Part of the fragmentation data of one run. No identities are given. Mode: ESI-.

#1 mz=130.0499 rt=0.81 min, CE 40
mass/charge  relative abundance
51.951  71.1
55.543  79.6
60.671  77.3
61.564  77.5
62.353  100.0
72.646  70.3
80.177  72.5
105.792  73.9

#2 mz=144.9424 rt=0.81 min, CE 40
mass/charge  relative abundance
52.945  61.5
62.365  100.0
71.865  76.2
85.055  62.2
129.946  67.5

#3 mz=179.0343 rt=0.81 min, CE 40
mass/charge  relative abundance
90.997  39.7
122.958  4.2
134.987  100.0
150.953  14.5
179.035  10.7

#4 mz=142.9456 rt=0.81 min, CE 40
mass/charge  relative abundance
52.709  60.2
54.001  58.9
62.370  100.0
69.525  68.2
78.030  64.9

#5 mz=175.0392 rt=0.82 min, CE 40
mass/charge  relative abundance
118.965  30.9
146.960  100.0

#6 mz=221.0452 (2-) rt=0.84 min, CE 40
mass/charge  relative abundance
62.380  12.1
76.160  8.1
79.045  6.8
92.995  11.1
113.593  7.2
174.921  32.8
176.935  7.8
184.878  9.1
191.002  11.6
192.928  100.0
202.889  10.3
202.915  10.1
206.025  27.4
217.481  54.4
221.049  18.5
240.240  7.4
247.849  7.7
300.993  15.6

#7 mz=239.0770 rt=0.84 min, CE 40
mass/charge  relative abundance
50.054  16.7
78.958  20.6
102.955  93.6
158.926  21.0
183.912  20.5
192.886  38.8
201.248  20.8
210.895  100.0

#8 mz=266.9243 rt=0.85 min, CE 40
mass/charge  relative abundance
87.080  22.0
93.957  21.4
144.931  20.6
198.938  28.6
219.280  100.0
225.779  21.1

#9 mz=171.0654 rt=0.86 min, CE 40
mass/charge  relative abundance
96.941  7.0
98.956  37.7
99.009  5.5
102.956  7.7
104.995  9.7
114.950  41.1
126.880  100.0
126.951  19.1
126.995  4.0
127.076  8.2
142.946  46.3
142.992  4.8

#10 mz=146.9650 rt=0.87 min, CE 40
mass/charge  relative abundance
62.355  100.0
114.872  82.9

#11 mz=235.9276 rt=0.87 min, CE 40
mass/charge  relative abundance
62.402  13.2
67.312  7.8
76.464  7.7
77.731  7.4
87.658  7.8
104.920  9.9
117.020  9.5
140.594  9.5
215.438  100.0

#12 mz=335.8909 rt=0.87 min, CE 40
mass/charge  relative abundance
63.993  68.2
90.079  62.7
117.048  71.1
243.882  87.7
261.895  100.0

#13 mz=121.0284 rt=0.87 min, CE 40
mass/charge  relative abundance
52.023  4.6
60.185  4.0
61.322  4.7
62.345  5.5
68.596  4.3
69.369  4.7
72.692  4.9
108.021  4.8
109.246  4.9
121.028  100.0

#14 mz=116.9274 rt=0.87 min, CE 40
mass/charge  relative abundance
76.977  13.1
99.925  17.5
102.304  13.5
116.927  100.0

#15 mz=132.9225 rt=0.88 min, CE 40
mass/charge  relative abundance
59.922  79.9
69.017  100.0

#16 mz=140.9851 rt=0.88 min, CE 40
mass/charge  relative abundance
62.384  100.0
90.018  97.1
92.319  81.3
105.375  77.6

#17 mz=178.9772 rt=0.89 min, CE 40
mass/charge  relative abundance
90.997  39.6
122.958  4.1
134.987  100.0
150.953  13.6
178.979  32.8

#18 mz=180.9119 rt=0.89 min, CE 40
mass/charge  relative abundance
59.013  4.8
68.995  5.0
71.013  5.4
86.986  4.2
89.024  5.0
92.919  33.8
92.993  44.7
101.024  4.8
112.985  39.6
136.909  23.9
136.983  100.0
151.005  4.2
152.917  9.2
166.027  9.0

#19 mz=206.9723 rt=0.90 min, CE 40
mass/charge  relative abundance
73.028  6.9
75.002  14.5
118.992  64.8
161.045  19.4
162.982  100.0
177.021  4.1
206.972  49.6

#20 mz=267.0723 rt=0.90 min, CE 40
mass/charge  relative abundance
64.065  14.7
77.003  18.1
160.187  15.0
198.937  17.0
200.231  16.3
215.044  100.0
215.070  92.7
236.278  17.4

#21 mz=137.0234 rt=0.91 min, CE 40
mass/charge  relative abundance
62.381  89.8
63.965  100.0
65.760  77.3
76.432  90.6
81.478  88.8
100.292  84.7
132.945  93.4

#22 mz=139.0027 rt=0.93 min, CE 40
mass/charge  relative abundance
54.261  67.5
62.390  100.0
67.971  54.8
71.079  56.8
76.819  60.7
83.533  61.1
98.067  59.4

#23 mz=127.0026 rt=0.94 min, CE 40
mass/charge  relative abundance
59.916  82.6
66.417  100.0
101.780  77.7

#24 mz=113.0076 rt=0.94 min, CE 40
mass/charge  relative abundance
57.310  67.8
67.970  71.4
68.995  100.0
88.487  76.4
93.558  63.2

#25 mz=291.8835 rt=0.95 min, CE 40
mass/charge  relative abundance
74.314  31.4
94.569  31.0
148.556  31.5
173.566  30.3
216.167  31.4
216.188  31.2
216.224  37.6
221.543  100.0
221.565  36.1

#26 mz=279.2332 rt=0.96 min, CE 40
mass/charge  relative abundance
54.138  19.2
55.238  21.8
58.165  18.9
60.877  19.3
96.237  17.7
125.467  18.9
131.654  22.2
216.432  17.6
216.498  22.8
221.537  44.2
221.561  42.6
279.233  100.0

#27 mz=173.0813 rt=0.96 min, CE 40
mass/charge  relative abundance
75.007  10.3
100.952  7.8
111.080  9.3
116.946  15.3
128.877  58.3
128.946  9.4
144.943  8.2
154.946  100.0
173.083  12.4

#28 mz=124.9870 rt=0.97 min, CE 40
mass/charge  relative abundance
62.422  100.0
90.211  57.6
93.274  43.7

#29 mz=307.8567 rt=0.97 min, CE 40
mass/charge  relative abundance
87.008  100.0
215.860  56.7
215.905  48.5
215.929  74.1
263.194  47.9

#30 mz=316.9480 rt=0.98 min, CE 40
mass/charge  relative abundance
58.029  10.5
64.073  9.9
90.991  10.6
112.984  100.0
192.929  15.6
248.904  13.6
269.031  11.7
300.998  41.2

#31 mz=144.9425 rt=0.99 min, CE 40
mass/charge  relative abundance
55.580  81.3
64.283  85.6
66.991  96.3
84.180  100.0
127.040  79.6

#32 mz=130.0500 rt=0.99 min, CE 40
mass/charge  relative abundance
52.407  100.0
61.762  80.0
62.369  93.5
66.232  84.3
77.765  96.9
86.830  86.9

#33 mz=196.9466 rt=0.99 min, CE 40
mass/charge  relative abundance
68.995  12.1
78.958  14.7
94.945  11.3
96.960  55.8
112.955  66.8
112.985  13.2
123.007  31.3
124.957  23.2
140.950  100.0
152.895  45.5
152.907  14.8
152.952  60.2
167.000  28.1
168.931  11.1
168.947  49.3
168.963  38.8
182.021  75.5
196.944  22.3

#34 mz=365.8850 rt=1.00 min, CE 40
mass/charge  relative abundance
215.272  100.0
237.855  24.7
301.007  53.6
344.118  22.6

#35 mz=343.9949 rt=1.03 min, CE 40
mass/charge  relative abundance
103.090  16.9
215.163  94.4
215.190  100.0
272.157  16.6
300.985  56.4
343.998  36.9

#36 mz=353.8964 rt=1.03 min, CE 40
mass/charge  relative abundance
183.914  66.6
243.774  43.8
300.989  100.0

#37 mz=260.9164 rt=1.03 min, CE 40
mass/charge  relative abundance
62.386  16.5
65.242  11.6
90.933  20.0
103.245  10.9
146.924  13.2
214.929  17.2
216.679  100.0
230.551  12.4

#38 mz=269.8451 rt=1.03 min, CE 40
mass/charge  relative abundance
173.894  39.2
198.874  39.0
223.843  100.0

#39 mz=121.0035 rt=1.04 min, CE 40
mass/charge  relative abundance
58.474  51.7
62.362  100.0
63.141  52.3
64.042  46.3
74.685  52.8
90.391  47.6
108.021  66.2
112.696  48.3

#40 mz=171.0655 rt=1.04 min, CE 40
mass/charge  relative abundance
96.941  6.6
98.956  36.1
99.008  10.8
102.956  8.3
104.996  8.3
114.951  44.7
126.880  100.0
126.952  18.6
127.076  4.2
142.945  45.0

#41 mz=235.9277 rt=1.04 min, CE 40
mass/charge  relative abundance
51.652  13.4
62.402  23.0
82.433  15.3
94.527  15.2
98.162  16.6
111.874  16.2
116.810  14.8
157.701  16.7
160.170  14.2
215.420  66.6
215.447  100.0

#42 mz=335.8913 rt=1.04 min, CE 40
mass/charge  relative abundance
191.971  34.3
243.882  68.4
261.894  100.0
300.981  36.7
307.898  36.9

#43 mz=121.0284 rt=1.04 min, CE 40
mass/charge  relative abundance
67.004  4.0
78.073  4.3
93.645  4.4
98.467  4.1
121.028  100.0

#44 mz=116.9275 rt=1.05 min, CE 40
mass/charge  relative abundance
62.358  8.4
65.258  6.8
72.277  8.4
99.925  15.4
116.927  100.0

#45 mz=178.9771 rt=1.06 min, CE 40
mass/charge  relative abundance
90.997  41.5
122.960  5.0
134.987  100.0
150.953  20.0
178.979  34.3

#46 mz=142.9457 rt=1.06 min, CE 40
mass/charge  relative abundance
54.790  91.6
62.363  92.1
127.266  100.0
136.040  85.5

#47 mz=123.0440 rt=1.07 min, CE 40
mass/charge  relative abundance
94.356  100.0
113.085  73.4

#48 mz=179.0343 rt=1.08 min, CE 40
mass/charge  relative abundance
59.013  4.3
71.013  4.7
89.024  4.1
90.997  45.5
92.995  4.4
122.958  8.1
134.876  4.1
134.987  100.0
150.953  25.0
179.037  18.1

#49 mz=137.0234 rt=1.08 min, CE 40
mass/charge  relative abundance
57.591  83.4
59.614  80.4
62.226  76.8
75.811  100.0
86.893  76.4
97.909  79.4

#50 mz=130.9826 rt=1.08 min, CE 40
mass/charge  relative abundance
51.953  67.1
58.948  67.8
62.354  100.0
65.169  79.3
84.632  78.4
102.311  80.3
108.670  69.7

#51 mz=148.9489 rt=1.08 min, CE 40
mass/charge  relative abundance
70.662  85.8
123.009  84.0
126.710  71.5
134.819  100.0
134.830  91.7

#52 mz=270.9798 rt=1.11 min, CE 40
mass/charge  relative abundance
114.989  7.2
129.003  76.9
130.984  7.0
156.896  8.0
156.964  10.9
156.998  100.0
158.979  4.4
188.975  5.9
214.992  9.0
216.971  7.2
226.895  6.3
226.990  15.0
242.985  21.1
270.980  74.7

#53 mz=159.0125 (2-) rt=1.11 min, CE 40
mass/charge  relative abundance
70.998  10.3
86.993  17.8
102.988  18.9
114.988  41.9
130.983  100.0

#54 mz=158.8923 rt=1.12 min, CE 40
mass/charge  relative abundance
70.998  12.7
86.993  22.8
102.988  25.6
114.988  38.8
130.983  100.0

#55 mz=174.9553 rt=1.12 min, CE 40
mass/charge  relative abundance
118.965  29.0
146.960  100.0
174.955  14.0

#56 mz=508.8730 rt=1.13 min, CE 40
mass/charge  relative abundance
130.984  20.4
146.166  11.8
150.947  18.7
214.052  100.0
214.079  65.9
216.973  13.6
219.215  11.4
247.942  12.4
272.190  11.0
280.907  15.1
286.141  14.2
300.987  56.5
355.385  11.1
394.896  20.8
400.873  24.9
406.881  11.5
434.883  13.9
462.875  20.1

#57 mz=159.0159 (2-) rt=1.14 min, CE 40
mass/charge  relative abundance
70.998  11.2
86.993  18.7
102.988  19.5
114.988  43.6
130.983  100.0

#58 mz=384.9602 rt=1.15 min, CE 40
mass/charge  relative abundance
63.946  4.4
80.887  4.2
129.003  31.5
156.964  8.2
156.999  56.5
214.992  7.2
216.971  7.3
226.990  18.5
242.988  17.0
250.299  4.3
261.715  4.4
270.947  10.2
270.980  100.0
300.984  18.3
345.935  4.5
384.963  5.2

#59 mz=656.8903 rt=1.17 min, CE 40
mass/charge  relative abundance
158.854  33.0
300.964  29.6
301.007  100.0
431.174  32.5
637.456  34.3

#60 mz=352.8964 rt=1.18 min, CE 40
mass/charge  relative abundance
163.979  12.1
215.127  46.7
215.153  100.0
228.933  24.2
256.930  19.4
301.003  32.2
314.923  13.0

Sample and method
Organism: Triticum aestivum
MS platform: Thermo Q Exactive HF-X Orbitrap
Preparation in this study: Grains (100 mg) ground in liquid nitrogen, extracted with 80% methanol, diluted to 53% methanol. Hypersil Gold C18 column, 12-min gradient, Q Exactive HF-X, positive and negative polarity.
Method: negative polarity, C18
Extract: 80% methanol
Material: grain
Strain: Zhoumai 22
Sample: chromatography: Reversed phase; Thermo Hypersil GOLD C18 (100 x 2.1mm, 1.9um)
Title: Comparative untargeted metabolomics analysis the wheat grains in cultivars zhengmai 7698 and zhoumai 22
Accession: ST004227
